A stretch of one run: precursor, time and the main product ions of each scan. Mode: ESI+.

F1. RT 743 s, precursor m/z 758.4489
**very strong, > 50 %** 597.3142, 738.5228, 739.4739, 740.5315, 741.4463
**strong, 15–50 %** 315.0284, 343.1494, 475.0450, 479.0867, 481.0666, 576.3599, 578.3732, 598.3920, 631.3235, 632.2702, 669.2239, 671.4432, 724.5132, 742.4118
**medium, 4–15 %** 309.0930, 409.1089, 461.0950, 471.0364, 482.1265, 503.0839, 570.1562, 596.2921, 601.3653, 615.2256, 618.3496, 633.1678, 685.3659, 723.4579, 725.3523, 755.4329, 756.4496

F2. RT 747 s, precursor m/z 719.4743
**very strong, > 50 %** 463.1313, 673.3334, 699.4752, 700.3958, 701.5031, 702.5096
**strong, 15–50 %** 377.0588, 400.1360, 401.9786, 409.1340, 444.0351, 447.1409, 459.1305, 461.0107, 464.1563, 465.1438, 469.2185, 471.0963, 489.2051, 490.9766, 545.2683, 546.1951, 559.2005, 573.2850, 589.2327, 629.4452, 639.3239, 655.5037, 659.3212, 671.3937, 682.3510, 683.2169, 683.5778, 684.3573, 685.3496, 703.4019

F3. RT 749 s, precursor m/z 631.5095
**very strong, > 50 %** 319.0298
**strong, 15–50 %** 320.0943, 375.0458, 376.0811, 511.2023, 612.3863, 613.3367, 614.4099, 615.3472
**medium, 4–15 %** 227.1469, 275.0219, 318.0986, 321.1971, 323.2720, 330.9692, 336.0225, 343.0150, 364.9194, 408.1761, 431.0433, 444.1930, 451.4626, 459.1757, 460.0930, 486.3344, 517.2128, 550.0800, 552.1676, 556.3409, 561.3032, 567.2380, 587.0942, 595.3739, 596.3839, 597.2698, 629.4296

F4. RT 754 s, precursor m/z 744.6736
**very strong, > 50 %** 488.1958, 726.5574
**strong, 15–50 %** 282.1642, 318.0876, 427.1368, 602.5119, 603.4442, 663.3679, 700.5887, 708.5020, 709.4068, 724.4407, 725.4991, 727.4927, 728.4897
**medium, 4–15 %** 284.9274, 300.1108, 303.0207, 318.9927, 326.1738, 334.9918, 349.0190, 376.9278, 409.0452, 428.1519, 433.1057, 447.1231, 463.0341, 486.1397, 489.1743, 661.1923, 698.5372, 701.4418, 701.6185, 726.1772, 727.6730

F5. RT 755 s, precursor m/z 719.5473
**very strong, > 50 %** 700.4644, 701.1857, 701.4310, 702.4285, 717.4453
**strong, 15–50 %** 295.0684, 310.0986, 352.1410, 361.0251, 375.0024, 406.9951, 408.2905, 422.0346, 436.0940, 439.1143, 447.3584, 462.9622, 463.2491, 465.1588, 515.1265, 546.2915, 547.2585, 576.3069, 589.2632, 631.3055, 656.5447, 658.3604, 664.2661, 674.2925, 675.4096, 683.3282, 684.4741, 685.4332, 699.5462, 702.7115, 703.3918

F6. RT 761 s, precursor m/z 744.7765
**very strong, > 50 %** 725.4508, 726.4975, 727.4492
**strong, 15–50 %** 335.1314, 360.0220, 368.0978, 433.1174, 463.1175, 465.0644, 487.1786, 521.0702, 582.3401, 590.3580, 617.2009, 685.3961, 685.5636, 708.5103, 710.6904, 726.8985, 728.5674
**medium, 4–15 %** 302.9057, 312.9445, 333.0424, 349.1218, 365.9907, 410.0718, 427.0869, 467.1019, 553.2734, 573.1699, 581.2498, 615.2818, 662.9034, 665.5221, 699.1144, 711.7139

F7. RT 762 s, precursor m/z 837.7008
**very strong, > 50 %** 818.4094, 819.4933, 835.5441
**strong, 15–50 %** 379.0026, 398.9800, 409.0593, 423.0702, 553.1430, 554.1454, 555.1213, 581.2144, 709.4161, 719.4736, 737.2997, 750.4131, 755.4010, 757.4650, 773.4798, 789.5968, 800.3952, 801.4776, 803.5398, 817.5374, 820.5773, 821.5021
**medium, 4–15 %** 377.1406, 378.0465, 395.0319, 424.9305, 441.0432, 465.1328, 481.0777, 523.2245, 754.3849, 756.4995, 818.7564

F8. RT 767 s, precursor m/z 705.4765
**very strong, > 50 %** 705.4855
**strong, 15–50 %** 669.3791, 685.4849, 686.4014
**medium, 4–15 %** 425.1395, 437.0929, 449.0415, 479.0217, 526.4023, 527.1875, 543.1163, 544.3496, 557.2517, 559.1520, 575.2070, 576.1920, 585.2834, 605.3030, 615.3342, 616.2997, 616.6462, 633.4536, 642.2650, 647.3101, 661.3176, 670.3232, 685.8411, 687.2656, 687.5176, 688.3298
**weak, ≤ 4 %** 253.7720, 331.9601, 391.0947, 461.1190, 480.2731, 591.3032

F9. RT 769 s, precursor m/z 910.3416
**very strong, > 50 %** 498.2445
**strong, 15–50 %** 480.2398, 499.2004
**medium, 4–15 %** 481.2339, 496.3629
**weak, ≤ 4 %** 497.3330

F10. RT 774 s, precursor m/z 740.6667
**very strong, > 50 %** 560.4185, 578.3468
**strong, 15–50 %** 252.0846, 408.2010, 542.3970, 544.3357, 561.3660, 579.3549, 722.5172
**medium, 4–15 %** 273.1248, 275.0417, 286.0797, 360.0919, 372.1053, 388.1812, 390.0970, 391.0935, 524.3314, 525.3815, 526.3465, 527.3620, 543.2799, 545.4120, 552.2274, 570.1647, 577.6680, 704.4197, 720.4579, 721.3926
**weak, ≤ 4 %** 276.1210, 290.1939, 354.1349, 418.1498, 619.3183, 706.3943, 723.3914

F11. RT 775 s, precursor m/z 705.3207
**very strong, > 50 %** 526.3629
**strong, 15–50 %** 685.4490, 687.4471, 688.4346
**medium, 4–15 %** 252.1580, 257.0286, 270.0672, 274.0793, 275.0181, 316.0745, 334.0237, 392.0410, 393.1407, 405.1060, 423.2065, 426.0832, 447.0286, 488.2094, 503.1169, 508.2081, 508.4082, 528.3984, 544.1925, 573.3233, 575.3267, 577.3291, 657.4589, 659.3922, 668.3865, 685.8947, 686.4240, 686.6452, 703.5275
**weak, ≤ 4 %** 544.4666, 544.6571, 563.2080

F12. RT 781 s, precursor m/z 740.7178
**very strong, > 50 %** 542.3406, 543.3136, 560.2980, 578.3026, 721.3763, 722.5116
**strong, 15–50 %** 252.0661, 275.0293, 286.1031, 390.1912, 391.0537, 408.1258, 409.1025, 457.2189, 461.1416, 512.0734, 526.2999, 544.4045, 545.2921, 562.2408, 565.1804, 570.2487, 571.2021, 579.3022, 695.5004, 696.3976, 703.2711, 704.3345, 706.3126, 719.3765, 723.5356, 724.4990
**medium, 4–15 %** 544.9009, 561.0962, 634.3342, 705.2894

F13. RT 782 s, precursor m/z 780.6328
**very strong, > 50 %** 636.2896
**strong, 15–50 %** 637.2845, 760.5457, 762.4636, 763.4514
**medium, 4–15 %** 383.9749, 596.2793, 597.3182, 610.2991, 611.2405, 638.4091, 744.5353, 761.3737, 761.6332, 764.4145, 778.5722
**weak, ≤ 4 %** 357.9263, 402.1406, 456.1886, 468.0967, 523.2523, 524.2135, 525.1410, 580.2186, 581.4156, 584.4437, 600.4244, 606.3854, 679.4485, 697.2891, 719.3839, 720.4964, 735.5293, 736.3654, 762.6337, 775.3624

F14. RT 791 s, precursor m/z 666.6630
**very strong, > 50 %** 283.1188, 309.1180
**strong, 15–50 %** 284.1658, 311.2022, 647.3658, 649.2760
**medium, 4–15 %** 281.1093, 282.2301, 310.1180, 351.1081, 353.0725, 388.9868, 398.9678, 409.0747, 427.1111, 443.0724, 444.1406, 445.1517, 524.2280, 585.1964, 620.5322, 621.2943, 629.2792, 631.3456, 632.2269, 648.1757, 648.5033
**weak, ≤ 4 %** 285.1698, 384.2521, 393.1476, 437.0778, 469.0815, 523.2534, 603.2935, 632.5037, 650.0111

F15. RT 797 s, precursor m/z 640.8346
**very strong, > 50 %** 283.0908
**strong, 15–50 %** 212.9596, 255.0531, 283.9786, 285.1780, 311.1380, 338.9905, 367.1157, 385.1422, 440.2405, 445.9944, 623.1821
**medium, 4–15 %** 225.2723, 278.9593, 286.9600, 292.9278, 313.0239, 335.0533, 358.1156, 402.0989, 423.9603, 436.3072, 437.0241, 461.1475, 499.0852, 507.2405, 509.2330, 511.1162, 514.1472, 520.8657, 566.2748, 580.0865, 594.2405, 601.3341, 604.2442, 622.3028

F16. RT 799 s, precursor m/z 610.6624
**very strong, > 50 %** 283.2180, 311.1251, 593.4169
**strong, 15–50 %** 183.0215, 255.1792, 270.9592, 282.1660, 284.1508, 312.1500, 313.0988, 330.0851, 356.1953, 384.9626, 447.1469, 451.0534, 528.2216, 530.3345, 547.7369, 549.2335, 551.3025, 592.1284, 594.3584
**medium, 4–15 %** 310.2406, 331.0220, 391.1778, 413.1783, 437.2093, 442.9901, 458.1466, 466.1463, 507.0218, 527.1399, 546.3340, 550.2937, 564.3027, 568.4280

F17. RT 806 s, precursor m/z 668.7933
**very strong, > 50 %** 283.1490, 311.1388
**strong, 15–50 %** 284.0874, 312.1512
**weak, ≤ 4 %** 285.0342, 312.9275, 313.1028, 328.8966, 386.1259, 439.2079, 597.1642, 623.4534, 631.3602, 650.5244, 651.4865

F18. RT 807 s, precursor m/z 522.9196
**very strong, > 50 %** 270.1574, 298.2239
**strong, 15–50 %** 271.1913, 299.1905
**medium, 4–15 %** 296.2198, 476.8969, 506.1230
**weak, ≤ 4 %** 256.0534, 263.9903, 268.1773, 269.2977, 295.9614, 300.1750, 395.0529, 408.8091, 506.2706

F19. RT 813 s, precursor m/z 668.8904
**very strong, > 50 %** 283.0618, 311.1157
**strong, 15–50 %** 312.1614, 456.2486, 497.1470, 499.1357, 585.1100, 609.1160, 649.4577, 650.5204, 651.2806
**medium, 4–15 %** 313.2406, 330.8969, 333.0529, 343.9907, 383.9594, 390.9913, 411.0216, 434.0843, 439.2404, 457.0536, 465.0456, 471.1221, 474.2024, 475.3344, 482.2736, 517.1779, 542.1975, 563.2092, 584.3359, 605.7725, 611.4285, 621.4890, 623.8666, 626.3345, 627.4016

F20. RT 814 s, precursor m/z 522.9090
**very strong, > 50 %** 270.1807, 298.2788
**strong, 15–50 %** 299.2146, 346.1469, 377.0533
**medium, 4–15 %** 255.2077, 271.0280, 271.2037, 299.3632, 391.0842, 408.9918, 435.1465, 504.0844, 505.9912
**weak, ≤ 4 %** 300.1451, 477.2359, 506.5815

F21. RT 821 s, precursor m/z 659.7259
**very strong, > 50 %** 309.0947, 374.9753, 577.1851, 641.3137
**strong, 15–50 %** 302.1096, 302.9905, 328.2093, 330.0053, 346.9667, 349.0085, 364.8656, 376.0049, 376.9908, 385.1198, 388.0533, 388.8969, 394.1201, 411.9019, 418.9907, 488.0542, 501.2718, 505.1421, 553.2723, 562.3372, 577.8672, 579.1586, 588.3035, 595.2409, 602.1790, 616.3654, 627.5374, 640.3485, 640.6436, 642.3526, 643.2811, 644.3357

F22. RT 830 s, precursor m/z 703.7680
**very strong, > 50 %** 625.2413
**strong, 15–50 %** 626.3385, 645.4443, 646.4631
**medium, 4–15 %** 233.9282, 277.1184, 348.9907, 357.8658, 408.2093, 439.9282, 451.3044, 452.3655, 477.9924, 487.2523, 489.1886, 515.1215, 519.3033, 563.5845, 593.3975, 620.2177, 624.5941, 632.3711, 645.6516, 657.4351, 684.3013, 684.4640
**weak, ≤ 4 %** 276.9291, 460.1613, 503.1157, 505.0107, 625.7230, 642.5217, 647.6227, 666.3981, 685.2744, 686.4305

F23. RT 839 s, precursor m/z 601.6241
**very strong, > 50 %** 582.4921
**strong, 15–50 %** 564.4845, 583.4469
**medium, 4–15 %** 283.2091, 300.0737, 486.3662, 487.9284, 542.2406, 546.2408, 557.5230, 564.0847
**weak, ≤ 4 %** 256.9895, 267.0842, 270.1154, 282.1781, 295.1141, 303.9904, 320.8965, 321.1200, 328.7078, 348.9291, 361.0841, 422.0948, 447.1141, 507.3969, 520.2408, 521.1473, 525.3666, 539.0846, 557.3245, 567.3019, 584.3108, 584.4958

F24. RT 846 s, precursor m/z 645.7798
**very strong, > 50 %** 423.0261, 515.2412, 516.2747, 519.1387, 538.3685, 561.3967, 563.1851, 583.3970, 598.3889, 627.3675
**strong, 15–50 %** 236.0220, 262.9592, 361.9278, 392.3344, 407.0553, 458.9594, 488.9290, 502.1136, 508.2085, 562.9113, 574.3013, 575.4324, 586.4589, 629.4903
**medium, 4–15 %** 244.8919, 267.1110, 314.0800, 342.9489, 436.9225, 609.6110, 644.2375

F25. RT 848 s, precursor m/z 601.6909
**very strong, > 50 %** 582.4971
**strong, 15–50 %** 583.4247
**medium, 4–15 %** 300.0530, 402.1154, 557.3483, 564.3610, 564.7376, 583.2124, 584.5233, 585.5184
**weak, ≤ 4 %** 219.0216, 277.0825, 282.2713, 283.2092, 319.1156, 323.8966, 342.8969, 366.1162, 385.3026, 403.0534, 429.3639, 438.2718, 483.1458, 521.9607, 527.3966, 535.2396, 538.4604, 546.2421, 546.4974, 547.4603, 554.7718, 564.4943, 565.5222, 567.2739

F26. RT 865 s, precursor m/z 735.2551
**very strong, > 50 %** 501.9374, 502.1750, 654.2875
**strong, 15–50 %** 283.1158, 501.1360, 520.2194, 655.4774
**medium, 4–15 %** 315.0842, 323.1155, 347.0216, 359.1192, 385.0401, 385.9631, 386.2149, 477.0718, 495.0532, 517.0870, 518.1581, 519.3031, 519.4940, 520.5672, 520.9977, 522.1467, 531.1783, 533.9967, 534.5543, 540.4595, 572.3971, 594.4905, 611.4083, 653.3979, 664.4280, 687.4284, 715.2405, 715.5547, 733.5129

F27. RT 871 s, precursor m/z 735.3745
**very strong, > 50 %** 292.0844, 453.3606, 662.2131, 733.5834
**strong, 15–50 %** 224.9906, 324.8967, 379.9592, 435.0817, 436.2323, 454.1473, 458.1465, 466.0530, 478.3036, 480.1495, 492.0844, 496.1798, 586.4279, 589.2094, 665.1468, 666.4285, 677.5538, 686.4280, 688.4593, 715.2717, 715.5596, 718.0527, 719.3964, 733.2444
**medium, 4–15 %** 209.9591, 382.1142, 471.1509, 520.2079, 573.3340, 592.2084, 649.3644, 654.2403

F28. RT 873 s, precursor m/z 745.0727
**very strong, > 50 %** 663.3994, 664.3129
**medium, 4–15 %** 607.3046, 608.2997, 665.4030
**weak, ≤ 4 %** 551.2291, 552.3314, 609.2940, 727.4022, 743.4603

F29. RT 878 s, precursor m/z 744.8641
**very strong, > 50 %** 663.3301, 664.4311
**medium, 4–15 %** 607.2167, 665.4149
**weak, ≤ 4 %** 499.1468, 550.5558, 551.1471, 608.2319, 609.2402

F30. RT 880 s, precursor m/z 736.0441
**very strong, > 50 %** 653.3381, 654.3097
**strong, 15–50 %** 655.2932
**medium, 4–15 %** 635.4454, 654.5359
**weak, ≤ 4 %** 251.9671, 256.0536, 532.8416, 533.2092, 534.1510, 636.2363, 652.5515, 656.1163, 656.2815, 731.4937, 732.5210, 733.7123

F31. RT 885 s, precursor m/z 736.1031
**very strong, > 50 %** 480.0739, 655.3729
**strong, 15–50 %** 250.9593, 305.0221, 338.0529, 408.1787, 453.9981, 456.1469, 472.1698, 473.2402, 479.1158, 481.1489, 498.1808, 593.2405, 653.3901, 654.9592, 663.3107, 734.3343
**medium, 4–15 %** 237.1471, 246.0800, 255.1142, 266.9597, 454.1741, 472.3388, 519.1147
**weak, ≤ 4 %** 281.0484, 441.9181, 626.8237, 647.2812

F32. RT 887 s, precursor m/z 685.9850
**very strong, > 50 %** 282.8035, 300.0999, 370.9283, 429.1162, 542.3969, 666.6559
**strong, 15–50 %** 213.0845, 220.9925, 278.9592, 310.8357, 319.8342, 375.0213, 384.1777, 388.1158, 405.2398, 411.1021, 428.1468, 428.3411, 431.0218, 431.9910, 444.1467, 516.1481, 603.2350, 605.7145, 619.3870, 639.4627, 650.3344, 651.3343, 666.4275, 668.5110, 670.4594
**medium, 4–15 %** 196.0202, 541.2706, 552.1476, 555.4278, 557.2081

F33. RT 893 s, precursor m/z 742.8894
**very strong, > 50 %** 663.4070
**strong, 15–50 %** 608.3120, 664.3651
**medium, 4–15 %** 607.2861, 665.3563
**weak, ≤ 4 %** 306.9278, 487.0793, 500.0584, 551.1102, 602.6809, 609.2418, 655.3339, 661.0535, 666.5842, 671.3655, 697.2106, 723.4078, 740.5188, 741.2669

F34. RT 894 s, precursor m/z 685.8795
**very strong, > 50 %** 361.0844, 370.9303, 448.2426, 499.1784, 603.4280, 611.4592, 622.2724, 629.4594, 668.4210
**strong, 15–50 %** 242.9595, 264.1778, 362.0836, 374.9014, 408.1158, 429.0275, 429.3095, 430.2953, 459.1467, 466.0217, 513.2734, 514.1161, 515.3032, 533.0240, 535.4907, 541.1790, 569.1828, 592.3674, 598.1460, 604.5208, 617.4290, 624.4591, 627.1782, 666.4579, 667.2604, 667.4631, 669.3350

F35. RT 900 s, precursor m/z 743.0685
**very strong, > 50 %** 663.3754
**strong, 15–50 %** 607.2647, 664.3210, 665.3403
**medium, 4–15 %** 572.3672, 602.6499, 608.1802, 608.3398, 609.3552, 659.3707, 664.5869, 709.4769, 710.2728, 725.4952, 741.2092, 741.4324
**weak, ≤ 4 %** 363.1783, 395.2726, 424.0534, 459.9281, 481.3033, 507.1411, 525.1471, 559.4796, 573.6472, 597.2722, 601.6163, 606.6777, 609.5237, 615.1776, 660.3031, 664.8796, 672.6472, 677.5843, 712.4905, 714.1465

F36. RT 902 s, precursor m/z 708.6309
**very strong, > 50 %** 663.3626
**strong, 15–50 %** 607.2805, 608.2921, 664.3777
**medium, 4–15 %** 295.0216, 489.2112, 497.1468, 519.2238, 525.2415, 551.2124, 665.4614
**weak, ≤ 4 %** 252.9280, 332.9282, 371.1158, 425.2094, 429.1773, 442.3968, 480.2402, 505.3681, 510.2159, 546.3660, 552.1165, 553.2728, 570.4284, 582.3971, 595.2415, 609.1752, 625.9912, 627.4279, 637.2363, 648.4590, 663.8634, 665.1847, 677.0846, 691.5220, 693.7095

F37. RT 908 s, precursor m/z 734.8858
**very strong, > 50 %** 456.1635, 474.2308, 478.1715
**strong, 15–50 %** 236.0169, 457.2146
**medium, 4–15 %** 380.1193, 435.3340, 473.0531, 475.2000, 479.0956, 491.0217, 496.2287, 497.2025, 519.1167, 654.3439, 689.4384
**weak, ≤ 4 %** 292.9904, 359.0528, 434.0569, 452.0844, 453.9313, 458.0625, 476.3659, 480.3655, 517.2712, 548.3030, 549.2717, 573.2733, 599.3349, 624.3351, 633.5241, 650.2720, 669.3036, 707.5848, 717.5220, 718.4317

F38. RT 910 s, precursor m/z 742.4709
**very strong, > 50 %** 663.3489
**strong, 15–50 %** 607.2808, 664.3688
**medium, 4–15 %** 270.7719, 333.0853, 608.3260, 624.7719, 643.4286, 725.4297
**weak, ≤ 4 %** 309.0530, 312.1152, 334.0536, 362.0527, 407.9288, 432.8968, 445.1428, 447.1463, 459.0842, 463.3025, 466.1467, 487.1358, 551.0222, 552.2131, 552.9904, 571.2716, 589.2736, 605.4301, 606.2720, 615.2139, 653.4910, 662.7096, 664.6358, 665.3834, 683.4281, 723.5826, 740.6481

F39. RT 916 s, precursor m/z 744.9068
**very strong, > 50 %** 664.3675
**strong, 15–50 %** 476.1160, 487.2433, 516.9904, 608.3846, 647.3359, 663.3437, 665.4064, 709.1785, 743.3660
**medium, 4–15 %** 257.0211, 263.0462, 308.0528, 336.7734, 353.0002, 362.9279, 460.1279, 487.0529, 499.2405, 515.3661, 557.3032, 592.2714, 619.2715, 663.4407, 664.5231, 664.9662, 699.4579
**weak, ≤ 4 %** 354.9887, 359.0848, 465.3023, 489.0965, 607.2716, 608.6599, 662.2681, 687.4600, 701.4860

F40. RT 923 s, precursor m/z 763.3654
**very strong, > 50 %** 529.2064, 530.2521, 547.2858, 548.0518, 681.2809, 682.2975
**strong, 15–50 %** 413.1551, 414.1586, 545.1792, 547.0251, 548.3380, 759.4592, 760.8029
**medium, 4–15 %** 228.7720, 251.9475, 319.1156, 348.9907, 384.1782, 397.0038, 431.0219, 480.1844, 511.0900, 531.2887, 533.1780, 543.1223, 544.1901, 546.2511, 549.3431, 560.9287, 643.4327, 664.2094, 682.6443, 683.3005, 721.7719, 758.1473, 761.5250

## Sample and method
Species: Fungi
MS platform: amaZon X
Preparation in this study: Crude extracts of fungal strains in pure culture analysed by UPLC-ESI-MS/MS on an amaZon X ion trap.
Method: UPLC-ESI-MS/MS, amaZon X
Material: crude extract of pure fungal culture
Setting: root endosphere isolate
Dataset: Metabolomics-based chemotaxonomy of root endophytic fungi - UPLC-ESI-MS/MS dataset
